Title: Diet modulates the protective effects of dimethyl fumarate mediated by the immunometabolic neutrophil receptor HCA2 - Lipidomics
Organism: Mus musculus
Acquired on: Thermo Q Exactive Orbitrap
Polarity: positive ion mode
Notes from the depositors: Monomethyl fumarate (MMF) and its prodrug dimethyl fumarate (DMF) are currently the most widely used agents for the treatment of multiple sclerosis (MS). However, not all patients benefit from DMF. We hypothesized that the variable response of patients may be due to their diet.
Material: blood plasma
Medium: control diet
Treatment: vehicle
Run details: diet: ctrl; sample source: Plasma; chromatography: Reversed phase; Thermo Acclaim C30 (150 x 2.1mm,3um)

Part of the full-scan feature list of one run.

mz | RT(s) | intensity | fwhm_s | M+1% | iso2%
515.3101 | 288 | 3.0e6 | 10 | 25 | -
541.3258 | 288 | 4.7e5 | 10 | - | -
626.4146 | 288 | 4.3e5 | 8 | - | -
860.5398 | 288 | 4.0e5 | 15 | 42 | -
725.5177 | 288 | 2.8e5 | 17 | 42 | -
284.2940 | 288 | 2.3e5 | 8 | - | -
928.5951 | 288 | 2.3e5 | 15 | - | -
578.4168 | 289 | 6.7e6 | 12 | 35 | 7
310.3095 | 289 | 8.1e5 | 7 | - | -
590.3570 | 289 | 7.9e5 | 10 | 37 | -
702.2124 | 289 | 7.8e5 | 9 | 56 | 49
838.5589 | 289 | 7.6e5 | 15 | 45 | -
788.5436 | 289 | 7.4e5 | 22 | 52 | -
642.3707 | 289 | 6.3e5 | 10 | 29 | -
534.3908 | 289 | 5.5e5 | 12 | 31 | -
810.5260 | 289 | 4.8e5 | 14 | - | -
836.5387 | 289 | 3.1e5 | 27 | 56 | -
524.4507 | 289 | 2.7e5 | 7 | - | -
884.5672 | 289 | 2.3e5 | 27 | 54 | -
681.4940 | 289 | 2.1e5 | 9 | 80 | -
816.5729 | 289 | 2.1e5 | 23 | - | -
379.2808 | 291 | 4.4e5 | 9 | - | -
413.2652 | 293 | 7.5e5 | 10 | 26 | -
659.4806 | 293 | 2.1e5 | 7 | - | -
1012.6478 | 293 | 2.0e5 | 17 | - | -
637.4659 | 294 | 2.7e5 | 12 | - | -
480.4251 | 294 | 2.0e5 | 6 | - | -
393.2965 | 296 | 3.7e6 | 10 | 24 | -
862.5464 | 296 | 2.4e5 | 29 | - | -
853.7397 | 296 | 2.4e5 | 18 | - | -
849.5450 | 296 | 2.0e5 | 62 | - | -
845.1337 | 296 | 1.9e5 | 23 | - | -
336.3251 | 298 | 4.0e5 | 6 | - | -
593.4408 | 298 | 3.9e5 | 6 | - | -
814.5599 | 298 | 3.7e5 | 24 | 46 | -
626.4149 | 298 | 3.2e5 | 10 | - | -
818.5183 | 298 | 2.7e5 | 19 | - | -
809.5120 | 298 | 2.6e5 | 17 | - | -
836.1289 | 298 | 2.2e5 | 23 | - | -
827.1222 | 298 | 2.1e5 | 17 | - | -
818.7184 | 298 | 2.1e5 | 18 | - | -
511.3754 | 298 | 2.1e5 | 15 | - | -
857.9520 | 298 | 2.0e5 | 25 | - | -
1006.6605 | 300 | 2.3e6 | 8 | 65 | 21
604.4328 | 300 | 2.2e6 | 10 | 36 | 8
1011.6148 | 300 | 1.9e6 | 8 | 65 | -
473.3171 | 300 | 1.5e6 | 10 | 30 | -
368.4241 | 300 | 9.5e5 | 10 | 26 | -
1027.5899 | 300 | 6.3e5 | 10 | 62 | -
495.2989 | 300 | 5.6e5 | 9 | - | -
784.2137 | 300 | 4.7e5 | 9 | 71 | -
443.1017 | 300 | 2.9e5 | 29 | - | -
871.5503 | 300 | 2.6e5 | 26 | - | -
800.7070 | 300 | 2.4e5 | 33 | - | -
791.9012 | 300 | 2.1e5 | 38 | - | -
952.6014 | 300 | 2.1e5 | 30 | - | -
827.3240 | 300 | 2.1e5 | 21 | - | -
844.9330 | 300 | 2.0e5 | 23 | - | -
853.9400 | 300 | 1.9e5 | 34 | - | -
999.5758 | 303 | 1.6e6 | 9 | - | -
511.2821 | 303 | 1.1e6 | 11 | 30 | -
552.3089 | 303 | 9.5e5 | 9 | 32 | -
579.2697 | 303 | 8.2e5 | 11 | 31 | -
647.2573 | 303 | 7.9e5 | 11 | 31 | -
369.3506 | 303 | 7.6e5 | 9 | - | -
866.2183 | 303 | 4.4e5 | 6 | 57 | 54
878.2666 | 303 | 3.6e5 | 9 | - | -
715.2446 | 303 | 3.4e5 | 11 | - | -
1080.7974 | 303 | 2.9e5 | 8 | - | -
856.2859 | 303 | 2.3e5 | 9 | - | -
783.0968 | 303 | 2.2e5 | 44 | - | -
809.7132 | 303 | 2.1e5 | 19 | - | -
792.1024 | 303 | 1.9e5 | 25 | - | -
915.5791 | 304 | 2.1e5 | 34 | - | -
800.9079 | 304 | 2.0e5 | 50 | - | -
505.3896 | 310 | 1.9e5 | 6 | - | -
992.7451 | 311 | 3.6e5 | 8 | 59 | -
897.5655 | 311 | 3.2e5 | 33 | - | -
908.5770 | 311 | 3.1e5 | 13 | - | -
1012.6493 | 311 | 2.5e5 | 35 | - | -
783.2976 | 311 | 2.4e5 | 27 | - | -
908.3242 | 311 | 2.2e5 | 14 | 89 | -
934.6405 | 312 | 7.3e6 | 10 | 60 | 20
939.5951 | 312 | 6.4e6 | 10 | 65 | 25
955.5688 | 312 | 6.1e6 | 10 | 65 | 26
948.7186 | 312 | 5.6e5 | 7 | 59 | -
980.3813 | 312 | 5.3e5 | 35 | - | -
1013.6547 | 312 | 5.2e5 | 35 | - | -
1013.4009 | 312 | 4.5e5 | 32 | - | -
1023.9062 | 312 | 3.7e5 | 27 | 107 | -
853.5389 | 312 | 2.4e5 | 48 | - | -
893.5720 | 312 | 2.4e5 | 44 | - | -
858.5547 | 312 | 2.3e5 | 32 | - | -
886.5611 | 312 | 2.3e5 | 30 | - | -
1056.9257 | 312 | 2.2e5 | 17 | 84 | -
937.5810 | 312 | 2.1e5 | 7 | - | -
963.3600 | 312 | 2.1e5 | 29 | - | -
919.3319 | 312 | 2.0e5 | 30 | 95 | -
1080.1963 | 312 | 2.0e5 | 16 | - | -
921.0988 | 312 | 2.0e5 | 47 | 54 | -
